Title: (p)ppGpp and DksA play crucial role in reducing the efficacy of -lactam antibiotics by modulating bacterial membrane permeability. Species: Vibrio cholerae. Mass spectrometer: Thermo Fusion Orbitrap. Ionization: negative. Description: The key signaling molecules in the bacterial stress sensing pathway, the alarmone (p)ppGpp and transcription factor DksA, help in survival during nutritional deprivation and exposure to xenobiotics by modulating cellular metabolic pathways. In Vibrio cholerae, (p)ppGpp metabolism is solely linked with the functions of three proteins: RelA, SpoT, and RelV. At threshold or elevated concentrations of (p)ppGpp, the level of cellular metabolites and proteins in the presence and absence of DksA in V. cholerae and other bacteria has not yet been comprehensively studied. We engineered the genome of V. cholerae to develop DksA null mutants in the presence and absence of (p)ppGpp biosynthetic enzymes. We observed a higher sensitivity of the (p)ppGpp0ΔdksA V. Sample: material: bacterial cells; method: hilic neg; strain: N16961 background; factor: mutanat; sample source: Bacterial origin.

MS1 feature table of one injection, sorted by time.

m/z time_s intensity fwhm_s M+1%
506.8054 1199 7.6e3 69 -
221.0668 1199 4.6e3 21 -
280.9085 1199 4.4e3 25 -
252.8926 1201 3.6e4 82 -
116.9594 1201 1.6e4 80 -
372.8312 1201 4.8e3 41 -
412.8178 1201 4.6e3 12 -
368.8358 1203 2.6e4 687 -
334.8384 1203 2.3e4 71 -
460.7972 1203 6.9e3 96 -
352.9193 1203 5.6e3 12 -
324.9821 1203 5.0e3 97 -
434.7947 1203 5.0e3 35 -
392.8545 1203 4.9e3 34 -
294.8773 1203 4.3e3 9 -
432.8728 1205 8.5e3 57 -
540.7456 1205 7.7e3 105 -
444.8231 1205 6.5e3 78 -
514.8185 1205 6.1e3 76 -
158.9700 1206 4.8e4 64 -
688.4929 1206 3.4e4 66 -
526.7691 1208 9.8e3 60 -
372.8127 1208 9.2e3 80 -
542.7430 1208 8.6e3 73 -
213.1860 1208 6.5e3 60 -
189.0894 1208 4.7e3 34 -
326.8252 1210 2.2e4 94 -
160.9493 1210 2.0e4 92 -
468.8105 1210 1.2e4 145 -
135.8946 1210 9.0e3 83 -
426.8007 1210 6.5e3 76 -
332.8122 1210 5.0e3 50 -
133.9496 1210 4.3e3 34 -
143.0210 1210 4.3e3 30 -
334.8957 1212 1.4e4 106 -
408.7709 1212 1.1e4 94 -
468.7923 1212 7.0e3 115 -
336.8366 1212 6.3e3 85 -
516.7011 1212 6.2e3 96 -
588.7514 1212 6.0e3 67 -
604.7254 1212 5.1e3 53 -
375.2485 1212 4.5e3 44 -
236.9186 1213 2.1e4 85 -
498.7351 1213 8.7e3 82 -
396.8388 1213 6.8e3 85 -
673.4634 1213 6.3e3 37 -
506.7480 1215 7.9e3 78 -
568.7670 1215 4.2e3 18 -
360.3122 1217 4.5e4 9 21
236.8613 1217 4.1e4 83 -
136.8916 1217 2.4e4 122 -
689.4963 1217 1.3e4 58 -
392.7971 1217 8.3e3 106 -
312.8488 1217 8.2e3 90 -
160.9681 1217 5.5e3 87 -
522.7793 1217 5.2e3 76 -
248.8688 1217 4.2e3 35 -
296.8825 1219 2.1e4 80 -
346.2966 1219 9.5e3 9 -
426.7940 1219 9.1e3 69 -
348.7862 1219 8.7e3 96 -
416.8413 1219 7.0e3 83 -
410.8263 1219 6.7e3 76 -
673.9652 1219 6.0e3 9 -
318.8644 1221 1.2e4 78 -
134.9444 1221 9.4e3 44 -
716.5244 1221 5.9e3 28 -
394.7945 1221 5.4e3 67 -
306.8534 1221 4.8e3 44 -
430.7894 1221 4.7e3 20 -
310.8513 1222 1.8e4 87 -
442.7684 1222 1.3e4 124 -
444.7658 1222 1.3e4 101 -
360.8227 1222 9.9e3 370 -
482.7609 1222 7.0e3 83 -
386.7240 1222 6.0e3 99 -
294.8772 1222 5.9e3 11 -
616.6756 1222 4.8e3 28 -
227.9829 1222 4.4e3 27 -
298.1564 1222 4.3e3 16 -
220.8873 1224 1.5e4 67 -
428.7916 1224 1.1e4 85 -
564.7070 1224 8.0e3 69 -
125.8999 1224 5.3e3 18 -
402.7558 1226 8.3e3 55 -
444.7477 1226 6.8e3 39 -
136.0403 1226 5.1e3 16 -
760.4540 1226 4.6e3 37 -
134.8660 1226 4.3e3 41 -
94.9804 1228 2.0e4 142 -
272.8562 1228 1.9e4 126 -
272.8380 1228 1.7e4 103 -
690.5096 1228 1.6e4 48 38
408.8283 1228 1.1e4 62 -
410.7686 1228 9.0e3 76 -
78.9187 1228 7.1e3 108 -
466.7295 1228 6.4e3 78 -
372.7943 1228 6.0e3 87 -
404.9525 1228 5.6e3 16 -
114.9801 1229 5.2e4 96 -
344.7913 1229 2.6e4 103 -
490.7741 1229 7.9e3 64 -
484.7583 1229 6.8e3 64 -
446.7634 1229 6.0e3 117 -
196.9834 1229 4.7e3 39 -
298.8806 1229 4.5e3 27 -
438.7502 1229 4.4e3 21 -
310.7939 1231 1.6e4 89 -
328.8228 1231 1.1e4 97 -
508.7456 1231 6.7e3 83 -
207.1391 1231 4.3e3 20 -
370.8150 1233 1.7e4 94 -
286.8068 1233 1.4e4 51 -
400.7578 1233 1.1e4 97 -
238.8594 1233 9.9e3 67 -
384.7839 1233 9.7e3 106 -
484.7011 1233 7.3e3 105 -
238.9108 1233 5.5e3 48 -
582.7346 1233 5.1e3 23 -
580.7381 1233 4.2e3 30 -
116.9723 1235 5.1e4 21 -
158.9700 1235 4.8e4 37 -
159.9652 1235 2.2e4 110 -
230.8454 1235 1.5e4 89 -
212.9574 1235 9.7e3 64 -
386.7814 1235 7.7e3 69 -
558.6908 1235 5.7e3 53 -
336.8177 1235 5.5e3 50 -
100.9854 1235 5.4e3 32 -
298.8617 1235 5.4e3 69 -
248.8688 1235 5.1e3 18 -
434.8647 1235 5.0e3 14 -
600.7020 1235 4.7e3 57 -
232.8373 1238 1.5e4 115 -
424.8023 1238 1.2e4 82 -
262.8456 1238 1.1e4 120 -
80.9166 1238 6.3e3 214 -
354.8412 1238 6.3e3 66 -
542.7250 1238 6.1e3 62 -
544.7224 1238 4.9e3 73 -
225.1861 1238 4.7e3 18 -
296.8173 1238 4.5e3 37 -
346.7887 1240 2.1e4 128 -
328.8174 1240 1.6e4 110 -
502.7244 1240 8.4e3 80 -
566.7043 1240 7.1e3 80 -
214.8713 1240 6.8e3 101 -
312.8436 1240 5.7e3 62 -
492.7717 1240 4.9e3 82 -
187.0976 1240 4.8e3 16 -
102.0639 1240 4.4e3 30 -
556.6362 1240 4.3e3 18 -
212.8741 1242 1.5e4 92 -
288.8041 1242 8.5e3 108 -
312.7915 1244 8.5e3 82 -
294.8200 1244 8.2e3 80 -
326.1108 1244 5.5e3 71 -
736.4097 1244 4.9e3 34 -
468.7271 1245 6.5e3 101 -
132.9000 1245 4.3e3 23 -
330.8147 1247 1.4e4 94 -
250.8091 1247 8.6e3 94 -
274.8355 1247 8.1e3 99 -
542.6596 1247 6.8e3 50 -
460.6566 1247 6.0e3 122 -
580.6807 1247 5.1e3 32 -
673.4634 1247 4.5e3 12 95
134.9255 1249 3.5e4 145 -
228.8481 1249 3.1e4 97 -
161.9445 1249 1.6e4 117 -
378.7110 1249 9.5e3 62 -
384.7266 1249 7.8e3 78 -
476.6880 1249 6.4e3 21 -
136.9414 1249 5.7e3 87 -
384.8671 1249 5.3e3 19 -
582.6782 1249 5.0e3 66 -
350.7655 1249 4.8e3 14 -
420.7213 1251 1.6e4 112 -
348.7680 1251 9.9e3 112 -
92.9327 1251 7.0e3 82 -
460.7141 1251 6.2e3 73 -
118.9181 1251 6.1e3 112 -
116.9783 1251 6.1e3 51 -
520.6958 1251 5.3e3 69 -
246.8142 1252 3.7e4 124 -
302.7808 1252 1.5e4 103 -
346.7706 1252 1.0e4 124 -
540.6626 1252 5.1e3 51 -
518.6808 1252 4.8e3 30 -
267.2331 1252 4.3e3 27 -
136.9225 1254 1.3e4 94 -
108.0214 1254 7.9e3 76 -
362.7368 1254 5.9e3 96 -
304.7729 1256 1.4e4 103 -
298.1565 1256 6.2e3 30 -
402.7496 1258 9.7e3 69 -
518.6983 1258 8.3e3 69 -
592.6311 1258 6.8e3 58 -
418.7814 1258 6.7e3 67 -
498.6309 1258 4.7e3 12 -
